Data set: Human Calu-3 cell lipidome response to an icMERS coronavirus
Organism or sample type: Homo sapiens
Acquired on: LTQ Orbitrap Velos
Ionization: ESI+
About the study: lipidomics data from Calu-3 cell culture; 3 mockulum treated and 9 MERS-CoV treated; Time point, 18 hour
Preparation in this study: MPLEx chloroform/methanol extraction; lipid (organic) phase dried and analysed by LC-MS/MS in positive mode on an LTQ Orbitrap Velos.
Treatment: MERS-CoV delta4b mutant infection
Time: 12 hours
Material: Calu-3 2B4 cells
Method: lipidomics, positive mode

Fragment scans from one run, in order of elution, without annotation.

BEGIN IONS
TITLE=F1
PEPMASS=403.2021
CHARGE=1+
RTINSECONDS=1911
265.2721 2
291.2124 5
329.1818 11
347.1788 100
348.2894 8
367.4484 3
385.4355 16
386.3318 6
END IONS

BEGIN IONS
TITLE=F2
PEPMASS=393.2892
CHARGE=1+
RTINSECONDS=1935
71.0826 15
109.1314 4
111.1393 3
113.0849 34
115.1045 4
148.9927 90
149.9744 82
150.9794 66
167.0402 11
168.0011 24
169.0072 10
181.1251 2
217.1801 3
260.9920 3
262.1156 21
263.1416 27
279.1257 18
280.1772 73
281.1729 100
305.2712 2
309.1987 2
333.3562 7
347.4128 2
350.8860 2
357.2924 6
375.4043 44
376.3916 21
END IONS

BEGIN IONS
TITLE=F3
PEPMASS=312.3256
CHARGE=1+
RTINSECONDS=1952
63.0877 4
95.0668 4
97.0729 6
109.9948 9
112.9885 3
164.1775 14
169.0810 5
178.0344 8
191.1027 7
194.8738 5
205.9067 4
214.2468 8
227.2358 14
238.1380 6
240.2449 30
252.2211 17
254.2037 7
256.2598 16
257.3145 25
258.3135 64
259.1559 8
267.2795 13
268.2859 8
277.3320 19
280.1622 4
282.2798 3
294.2726 100
295.3312 76
END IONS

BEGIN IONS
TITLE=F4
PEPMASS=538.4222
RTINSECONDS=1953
167.9782 40
269.2206 2
281.1789 4
282.2422 5
283.1214 6
299.8997 2
477.3895 90
478.4204 13
479.5522 4
495.3729 6
504.0779 2
505.2664 7
506.2134 2
520.5483 15
521.3007 33
522.3486 3
538.4275 100
END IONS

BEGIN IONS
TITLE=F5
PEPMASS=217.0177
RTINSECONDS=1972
99.0204 10
108.9604 6
111.0412 7
113.9327 3
119.1042 2
129.0562 6
133.0833 11
147.1210 6
155.0859 39
157.1039 50
158.0223 9
159.0728 3
164.0456 3
173.1349 100
174.9946 7
199.0826 60
199.9518 7
217.0170 4
END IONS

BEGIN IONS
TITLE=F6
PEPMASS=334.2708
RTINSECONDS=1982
84.0769 6
97.0526 6
110.0663 5
111.0301 10
115.1395 17
122.9790 5
137.0095 13
139.0949 6
147.1459 6
148.0146 12
148.9430 6
151.0880 20
175.1368 12
190.2252 35
191.0673 7
222.0631 19
225.2112 11
231.2019 10
232.2382 12
235.2563 5
245.0592 19
249.1823 9
250.1914 28
261.1741 31
288.1975 6
292.2447 22
299.2111 13
316.3547 100
END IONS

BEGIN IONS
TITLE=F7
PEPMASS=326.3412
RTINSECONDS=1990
83.0301 3
111.1505 9
123.0529 4
150.9260 2
168.0332 2
215.1544 4
249.3105 8
251.0118 32
256.1731 6
266.2611 3
267.2483 100
280.3063 3
281.2907 3
282.2267 3
284.2904 13
290.3641 3
291.2756 3
298.2642 6
308.2430 33
309.2317 16
END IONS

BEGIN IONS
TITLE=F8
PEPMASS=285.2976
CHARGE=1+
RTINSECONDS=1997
84.0528 7
95.0086 4
128.9027 12
135.1212 7
137.1560 6
141.0540 11
152.1494 7
156.9613 3
158.1535 6
167.1141 6
169.1330 4
170.1184 2
183.0845 3
185.1125 4
191.1827 4
202.1196 6
212.2472 3
213.2068 2
214.1481 10
215.2645 13
223.1147 26
225.1781 5
227.2337 13
243.2714 16
249.2552 15
257.9373 3
267.3061 90
268.3311 100
END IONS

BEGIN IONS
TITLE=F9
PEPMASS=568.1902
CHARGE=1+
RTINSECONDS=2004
297.1731 4
371.1365 47
445.3028 4
451.4362 3
481.5393 2
493.5651 3
505.4920 4
507.5932 9
508.5298 6
510.4768 3
518.0951 4
519.1644 100
520.0421 3
520.8553 2
523.9451 5
525.3600 2
549.0272 3
549.8015 4
550.5977 9
551.5957 16
559.8906 2
END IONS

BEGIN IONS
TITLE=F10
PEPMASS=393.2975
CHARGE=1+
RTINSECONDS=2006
71.0663 3
85.1050 3
109.1472 5
113.1312 6
114.1316 6
123.0638 10
137.1408 9
149.0314 15
150.0360 18
150.9544 15
165.1364 6
209.2400 4
223.1475 5
235.2225 5
245.1405 4
262.3042 6
280.2583 9
281.2299 43
307.9511 5
309.1091 11
319.2600 4
323.1427 4
333.3097 11
334.7766 4
337.3193 8
357.4212 4
375.3765 100
376.3125 35
END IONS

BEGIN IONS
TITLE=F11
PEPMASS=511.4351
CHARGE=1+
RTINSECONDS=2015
367.3279 6
385.2973 2
421.4812 11
439.4240 100
493.4924 44
END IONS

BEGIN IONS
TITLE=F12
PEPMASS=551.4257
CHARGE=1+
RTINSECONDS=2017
117.0122 7
184.0263 7
239.2004 14
269.2275 9
395.3629 7
413.2668 13
433.3955 10
439.4304 8
443.6803 9
444.2826 7
461.6505 7
466.1589 8
466.9719 7
469.3473 9
479.4439 25
480.7807 10
491.4846 49
493.4081 16
494.5724 11
495.3167 59
496.4343 11
498.6635 8
505.5915 12
519.5101 9
523.5577 11
533.4214 100
534.5591 28
545.6154 7
END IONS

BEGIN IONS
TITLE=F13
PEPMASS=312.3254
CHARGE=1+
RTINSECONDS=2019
87.9939 11
100.1247 9
102.0938 6
109.1365 8
130.0671 16
135.0380 13
149.1850 6
158.0799 9
163.1173 6
168.0942 8
180.1893 9
181.1292 9
201.1339 13
213.1952 11
222.1245 6
226.9821 17
228.1887 9
233.0425 7
240.2647 8
252.2339 12
253.3111 8
254.0472 9
256.2611 10
257.2817 16
266.8350 10
270.2620 12
276.3297 25
295.3035 100
END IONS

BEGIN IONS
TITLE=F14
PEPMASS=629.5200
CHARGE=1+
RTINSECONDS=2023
98.0960 4
140.1070 8
140.1431 2
363.2732 21
364.2817 3
388.2816 7
430.3260 2
431.3360 94
444.3431 4
445.3534 3
461.3324 6
474.3897 2
475.3983 51
487.3981 9
500.4041 5
501.4167 2
517.3962 62
543.4606 23
555.4640 4
556.4662 5
557.4741 5
614.4985 3
629.5193 100
END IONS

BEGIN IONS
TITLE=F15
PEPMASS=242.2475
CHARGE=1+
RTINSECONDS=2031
81.0230 14
88.0548 4
95.1157 12
110.1225 14
127.0952 7
128.1199 13
130.1247 3
136.0767 8
147.0475 9
150.1850 35
158.1085 11
160.8124 5
164.8818 5
169.2029 8
178.2055 4
182.2079 17
184.1483 33
196.1727 9
197.1822 5
200.1328 23
207.1703 9
224.2830 88
225.2637 100
226.1854 15
END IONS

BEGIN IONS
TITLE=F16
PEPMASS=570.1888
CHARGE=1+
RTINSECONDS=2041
324.3749 6
339.3426 4
357.1869 8
371.2350 22
372.1691 18
373.0991 30
424.2957 4
433.3472 4
447.2271 7
448.8976 7
449.6823 4
450.2974 8
485.2280 23
486.2905 4
494.1238 7
509.4686 7
513.4849 6
514.3444 6
517.6804 6
521.2545 100
525.4979 5
526.8027 9
527.6848 4
535.3793 5
551.5123 16
552.6458 34
553.5647 52
561.9664 4
END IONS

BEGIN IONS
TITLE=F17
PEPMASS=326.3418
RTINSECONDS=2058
69.0338 4
97.0199 6
123.0373 4
129.1411 4
139.0680 4
156.0861 4
157.0958 5
168.0830 3
174.9065 7
183.1218 5
185.1163 4
205.0979 4
206.9639 5
209.1208 3
227.2051 4
234.2169 3
241.2027 4
242.1906 3
251.0551 51
254.1986 4
257.2962 5
258.2554 7
266.1608 7
267.2225 8
281.3521 4
290.2545 11
308.3386 47
309.2852 100
END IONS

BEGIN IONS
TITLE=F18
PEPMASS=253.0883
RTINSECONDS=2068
58.9667 11
68.9416 4
80.9921 6
111.1092 3
134.9504 4
137.1316 18
141.1778 5
147.0405 3
161.1349 5
165.0776 5
167.0031 3
169.0302 2
175.0450 6
177.0631 2
193.0246 25
195.0973 28
197.1133 7
207.0620 20
211.0134 39
217.2291 38
218.1711 4
225.1686 10
235.1468 100
236.2355 20
237.1628 6
END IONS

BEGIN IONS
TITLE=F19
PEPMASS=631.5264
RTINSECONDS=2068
128.9531 1
364.2753 1
431.3332 1
432.3390 4
433.3417 2
462.3352 1
475.3933 1
476.4036 2
477.4074 1
489.3978 1
517.3959 2
518.3998 11
519.4025 13
544.4672 2
545.4636 2
631.5282 100
END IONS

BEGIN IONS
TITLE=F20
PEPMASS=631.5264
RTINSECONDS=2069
364.3447 3
365.4083 3
431.4469 7
432.3623 19
433.4421 14
462.4514 3
463.4632 3
475.4908 8
476.5037 11
477.4630 7
488.4406 6
489.5034 3
501.5555 3
517.5428 13
518.4323 100
519.4538 98
520.3497 3
544.6048 11
545.5234 16
546.5578 2
595.5739 2
601.7145 3
613.5364 5
614.5339 4
616.6091 3
END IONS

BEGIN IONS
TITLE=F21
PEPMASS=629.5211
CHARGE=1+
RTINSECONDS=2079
363.2736 2
364.2822 1
431.3365 20
461.3345 3
475.3992 8
487.3988 3
500.4066 1
517.3971 38
543.4612 8
556.4697 1
557.4767 1
614.4991 2
629.5222 100
END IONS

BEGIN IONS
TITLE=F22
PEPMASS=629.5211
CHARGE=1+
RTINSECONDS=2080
364.3432 4
431.4308 22
461.4224 6
475.5211 5
487.4888 9
517.4806 100
543.5591 16
END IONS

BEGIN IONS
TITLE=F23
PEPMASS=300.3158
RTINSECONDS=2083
71.0832 3
87.0320 12
90.0672 8
131.0895 4
135.0421 2
151.0065 2
161.0645 9
179.1742 9
186.1868 2
196.8501 3
201.1897 4
225.2842 4
226.2534 2
227.2588 3
239.2676 5
241.1408 10
242.0655 8
242.9597 4
244.2274 14
255.2726 4
256.0916 5
258.2626 6
262.2567 14
272.2806 7
282.2938 100
283.3058 39
END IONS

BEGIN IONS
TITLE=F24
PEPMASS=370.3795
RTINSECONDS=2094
95.0851 4
97.1009 5
102.0906 3
106.0862 3
109.1009 5
111.1166 3
116.9677 12
118.9838 2
128.9538 4
161.0295 3
195.0357 100
211.2060 4
268.9497 7
310.3108 5
310.9960 10
329.0069 9
333.0689 2
340.3567 5
352.3568 62
353.0416 4
370.3816 22
END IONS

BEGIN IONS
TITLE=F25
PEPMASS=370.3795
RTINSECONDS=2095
195.0341 2
243.3008 3
244.1681 2
284.9618 4
310.2605 4
311.1128 2
328.9882 14
334.3267 10
335.3887 6
338.3974 3
342.3667 2
352.3533 100
353.3369 10
355.0702 29
362.3211 3
END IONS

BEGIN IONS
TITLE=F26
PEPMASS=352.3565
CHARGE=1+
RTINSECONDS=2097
81.0536 4
88.0252 100
95.1232 5
97.1235 3
107.0857 3
109.0793 5
125.0436 4
135.1188 3
137.1216 4
156.1745 10
166.1491 3
177.1382 3
184.0878 28
191.2303 4
198.2123 34
212.2240 22
240.2370 19
247.2163 38
248.0948 3
254.2990 19
265.3300 27
267.1290 4
268.3112 25
292.3488 3
294.2657 3
296.2494 18
334.3832 26
335.3625 6
END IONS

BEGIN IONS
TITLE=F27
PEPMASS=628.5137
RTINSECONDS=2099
364.2959 4
431.3567 28
461.3734 6
475.4539 12
487.4191 9
500.4623 2
517.4086 100
518.0356 3
543.4591 18
599.5567 2
END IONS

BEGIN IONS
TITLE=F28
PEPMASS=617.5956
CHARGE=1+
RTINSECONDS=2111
159.0306 4
195.1714 4
207.1858 4
320.3857 100
334.2816 5
362.4276 3
368.3116 5
371.2612 4
437.4241 3
455.4555 4
461.6870 4
478.4924 4
505.5810 12
525.1016 7
528.8107 4
532.3389 8
535.3218 5
543.4646 5
553.3248 4
554.7221 4
555.3565 6
559.6978 19
560.4256 5
561.6361 4
574.2299 3
599.6667 20
600.6072 29
611.5748 5
END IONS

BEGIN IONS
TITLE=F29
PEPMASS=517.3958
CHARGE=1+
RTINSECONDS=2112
362.3927 5
364.3302 16
388.3260 3
390.3579 7
431.4423 100
444.4005 3
461.3963 26
487.4695 39
499.5475 9
500.4642 4
END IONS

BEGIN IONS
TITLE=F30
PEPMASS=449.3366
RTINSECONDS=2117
95.0854 76
109.1009 88
118.0791 30
123.1170 100
139.9985 38
150.0053 33
151.1479 35
219.9060 39
221.7559 36
263.7632 45
269.9362 35
271.2631 32
420.4869 35
432.4102 44
440.4697 34
END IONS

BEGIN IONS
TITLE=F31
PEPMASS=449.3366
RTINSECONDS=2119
123.1517 8
133.9785 3
137.0934 3
149.0584 4
151.0889 3
203.1821 4
207.2025 4
219.1306 4
257.2629 3
263.2818 4
303.3531 5
307.3265 3
309.2201 5
323.2894 4
349.4138 3
359.7222 7
365.3959 3
367.3445 5
377.3737 13
387.4253 5
389.4208 27
391.3216 12
393.2275 14
403.3268 4
408.1208 4
421.5063 4
431.4395 100
438.3681 4
END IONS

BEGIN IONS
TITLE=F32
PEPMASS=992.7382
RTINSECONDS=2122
241.1799 12
259.1514 13
277.1781 64
295.2438 40
315.3868 8
333.2217 9
351.3290 39
369.3182 16
405.3834 7
425.5026 7
489.4460 16
507.4523 8
515.3915 15
517.4850 26
533.4556 9
535.4616 29
543.5314 8
551.4525 8
553.5137 14
627.5975 77
645.5626 100
663.4965 27
811.7463 22
829.7076 12
921.8254 8
939.8411 8
974.8756 8
975.8471 11
END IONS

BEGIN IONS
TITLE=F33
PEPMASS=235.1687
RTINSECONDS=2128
85.0798 7
105.0908 4
109.0827 4
111.1176 10
112.9030 5
114.9232 18
128.8364 14
134.1364 3
147.0809 10
151.1426 16
167.0185 10
175.1317 21
176.1017 3
176.9937 3
179.0899 39
180.0863 9
189.1010 10
191.1769 19
192.9842 55
199.1420 13
217.2216 100
219.0790 3
END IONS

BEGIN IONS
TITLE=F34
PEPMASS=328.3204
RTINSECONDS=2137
98.9839 22
123.8872 4
128.9527 9
152.8121 4
174.9922 5
189.8776 4
195.0350 6
226.8845 6
249.8193 4
272.7648 5
283.1487 4
298.3101 65
328.3243 100
END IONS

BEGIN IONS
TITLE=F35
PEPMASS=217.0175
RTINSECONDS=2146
81.0021 3
97.9939 12
106.9963 15
113.9843 17
115.0674 29
128.9856 4
130.0296 21
145.0979 9
155.1282 66
156.9418 49
161.1666 11
173.0972 87
175.1110 23
176.1246 11
199.1310 100
213.1469 3
END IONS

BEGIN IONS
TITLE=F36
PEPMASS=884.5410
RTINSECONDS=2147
422.3776 11
462.1710 16
530.5214 20
536.0208 13
582.9114 25
605.6807 18
623.7924 25
624.6229 31
636.4499 21
644.5150 30
651.6027 20
700.4678 30
727.2326 15
737.5892 36
756.7393 22
764.5464 35
765.6245 83
778.0126 14
783.8141 32
786.7554 14
797.5628 100
798.6817 16
799.5474 59
821.5398 14
823.7302 11
825.5303 62
865.3795 18
866.9199 30
END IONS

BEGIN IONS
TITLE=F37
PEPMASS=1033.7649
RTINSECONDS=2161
408.0121 8
449.0844 7
653.8785 8
684.7462 12
694.4680 17
705.4229 19
721.9620 11
751.4902 18
791.4885 49
796.7413 14
808.7580 12
817.9048 16
839.8245 19
843.1526 12
868.6647 10
872.8447 17
873.7972 9
890.8454 36
913.7065 11
914.5973 14
915.7905 13
943.6964 12
948.4774 100
957.9706 17
971.4131 20
975.5679 20
989.6643 16
992.0204 25
END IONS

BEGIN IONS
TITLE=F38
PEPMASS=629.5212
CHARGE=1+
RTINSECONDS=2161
104.1084 1
128.9534 1
140.1078 1
363.2733 3
366.6798 1
431.3360 26
461.3358 3
475.3982 12
487.3986 4
500.4043 2
517.3965 43
543.4603 9
555.4493 1
557.4698 1
570.3599 2
614.4937 3
629.5204 100
END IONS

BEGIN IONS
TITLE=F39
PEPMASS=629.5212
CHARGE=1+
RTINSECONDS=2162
363.3910 2
364.3104 3
431.3958 27
461.3752 6
475.5578 8
487.5161 11
500.5558 3
517.4965 100
518.5704 12
543.5360 17
544.6375 3
571.6783 3
599.7095 5
611.5995 3
612.6224 4
END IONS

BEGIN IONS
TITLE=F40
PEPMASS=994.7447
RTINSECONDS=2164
277.2643 31
295.2738 44
296.1954 13
351.2289 20
352.2771 26
386.4379 13
397.3127 13
518.5108 20
519.8630 16
537.4327 18
554.3972 14
561.4933 35
627.5717 16
628.5919 18
629.5849 24
639.3519 19
646.5943 43
647.5539 100
665.5690 29
689.0994 14
802.9252 22
813.8005 14
830.7215 16
903.6430 20
909.6604 23
924.0206 13
941.9774 16
977.7192 17
END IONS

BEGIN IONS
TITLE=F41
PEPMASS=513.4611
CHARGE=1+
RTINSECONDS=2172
90.9052 25
121.8345 19
128.9543 27
145.8093 21
164.9204 48
245.1821 23
257.2895 23
262.0807 22
402.2232 63
426.1593 24
458.2779 100
474.2498 25
END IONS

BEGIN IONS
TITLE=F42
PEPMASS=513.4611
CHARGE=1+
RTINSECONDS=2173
283.0193 9
321.9825 8
325.3976 10
331.8589 6
339.3342 15
367.2835 11
375.3257 12
387.3730 8
399.2366 12
401.3050 15
402.3239 22
413.2843 11
429.0888 22
431.4083 6
437.3571 10
450.5444 10
453.0612 18
455.2361 27
457.3998 8
458.4081 100
468.6598 17
469.4208 8
470.1707 19
478.5388 13
485.2514 7
495.5606 64
496.5476 47
505.1549 57
END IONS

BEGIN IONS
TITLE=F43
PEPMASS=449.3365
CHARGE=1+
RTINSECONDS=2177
125.0642 19
143.1080 19
199.1273 37
205.2618 44
237.1367 26
267.2827 19
278.2674 29
287.1616 38
295.3584 32
321.2892 23
335.3737 27
343.2139 23
351.3230 28
353.3977 53
363.0416 25
365.3886 36
377.6948 69
387.4295 26
393.2792 100
403.3819 49
405.4191 26
407.4944 20
413.4751 45
417.7027 34
420.2044 19
421.4892 30
430.9136 68
433.3062 22
END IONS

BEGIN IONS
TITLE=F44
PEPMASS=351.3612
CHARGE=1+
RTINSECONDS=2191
88.0259 9
95.0779 9
97.0842 9
111.0745 9
114.0183 7
124.0740 8
125.0136 7
137.1307 6
139.1329 8
152.1380 13
165.1302 8
170.1694 9
221.1515 11
233.1306 9
240.2064 13
251.1844 7
264.2195 8
268.0155 18
270.3071 20
291.3107 10
292.1688 10
306.3384 10
310.3826 15
311.1624 12
316.3588 22
324.3689 24
334.2447 99
335.3333 100
END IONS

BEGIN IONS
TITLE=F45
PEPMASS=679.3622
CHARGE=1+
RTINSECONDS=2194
177.1741 38
292.1901 20
309.2791 31
332.2514 9
363.3341 12
406.3849 9
418.4644 10
424.1318 11
435.3952 25
438.4981 11
455.8991 9
477.3657 17
484.3525 15
531.7503 14
536.3389 9
559.7367 12
566.5540 23
591.7650 37
594.3292 39
597.4105 16
615.6766 14
617.5220 33
619.6319 8
621.6609 15
623.5125 22
656.9624 25
661.6570 93
662.6982 100
END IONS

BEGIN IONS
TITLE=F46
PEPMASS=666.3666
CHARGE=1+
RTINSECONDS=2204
215.1429 2
223.0517 4
271.2054 6
279.1141 8
335.1768 10
433.1535 6
453.1222 8
509.1848 40
565.2474 14
621.3091 100
END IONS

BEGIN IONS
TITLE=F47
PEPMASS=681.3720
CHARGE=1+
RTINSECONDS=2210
184.1282 8
295.3152 2
557.6248 5
583.3401 2
616.2164 2
621.3994 100
622.4158 33
625.6749 2
653.4822 2
655.0252 2
662.9554 4
663.6090 11
END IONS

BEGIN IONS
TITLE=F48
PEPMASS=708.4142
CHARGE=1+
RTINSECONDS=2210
119.0023 4
132.9182 4
184.0732 100
185.0770 13
274.7655 5
457.4120 4
480.4093 4
509.1879 10
621.3068 18
END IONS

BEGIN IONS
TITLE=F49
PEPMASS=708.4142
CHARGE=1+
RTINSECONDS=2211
146.9161 2
183.9721 44
186.0157 4
311.2594 3
350.2102 2
383.3641 3
386.0950 3
390.4238 7
395.4314 2
420.9299 2
442.4806 3
509.4337 3
523.6056 4
537.6079 4
576.6061 3
590.6846 3
621.4923 100
622.8042 6
623.5341 9
645.5572 5
647.6127 8
648.6991 4
649.4474 6
652.9438 2
673.6886 6
689.6952 12
690.7639 21
691.6021 18
END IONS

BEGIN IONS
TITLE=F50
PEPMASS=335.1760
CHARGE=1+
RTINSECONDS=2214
193.0568 4
204.9843 5
213.1418 5
215.0536 6
223.0238 21
243.1416 42
253.2585 3
271.1871 32
277.0763 6
279.0814 100
281.0445 6
283.2069 3
295.1381 3
317.2646 8
END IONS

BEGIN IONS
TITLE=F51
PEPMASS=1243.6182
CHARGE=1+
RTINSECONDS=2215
391.0522 3
510.2384 2
567.2897 2
621.3521 51
622.3866 100
623.4130 82
END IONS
